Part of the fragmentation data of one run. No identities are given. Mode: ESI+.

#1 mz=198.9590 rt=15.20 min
# M/Z,Relative intensity (%)
61.011,100
108.947,100
106.949,78
62.019,62
198.961,34
196.963,26
156.950,7
46.995,6
103.021,6
73.028,6
154.952,4
63.007,4
183.938,4

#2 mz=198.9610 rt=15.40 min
# M/Z,Relative intensity (%)
108.947,100
61.011,93
106.949,87
198.961,39
196.963,23
156.950,8
103.021,8
73.029,7
46.995,6
154.953,5
183.937,4

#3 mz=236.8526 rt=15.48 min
# M/Z,Relative intensity (%)
172.842,100
174.840,65
61.011,28
234.861,9
235.206,6

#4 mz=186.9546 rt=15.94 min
# M/Z,Relative intensity (%)
149.023,100
139.015,68
130.010,28
121.005,14
111.999,12
84.960,8
102.994,8
167.034,7
165.983,4
142.966,4
93.989,4
148.020,4

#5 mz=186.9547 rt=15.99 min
# M/Z,Relative intensity (%)
149.023,100
139.015,75
130.010,27
121.028,13
102.994,12
111.999,11
84.959,10
165.982,7
137.986,6
167.034,6
114.971,6
166.029,5
56.965,5
131.974,4
93.989,4
148.020,4
151.024,4
92.026,4
142.021,4
142.966,3
107.007,3

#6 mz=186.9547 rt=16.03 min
# M/Z,Relative intensity (%)
149.023,100
139.015,85
130.010,33
84.960,25
121.005,16
111.999,11
114.971,10
137.987,9
165.983,8
102.994,8
148.960,7
116.012,7
142.966,6
55.935,6
166.029,5
152.973,5
131.974,5
167.035,5
128.950,4
65.038,4
125.962,4
151.025,4
107.008,3
148.018,3
126.971,3

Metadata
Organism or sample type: Taonia atomaria
Mass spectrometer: LCMS-qTOF
Preparation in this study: Algal surface extracted for 5 seconds with methanol; analysed by LC-qTOF mass spectrometry.
Run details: material: algal surface extract; extract: methanol, 5 s surface rinse
Study: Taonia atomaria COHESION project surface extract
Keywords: Seaweed, Surface, Brown algae, Surface metabolites
Accession: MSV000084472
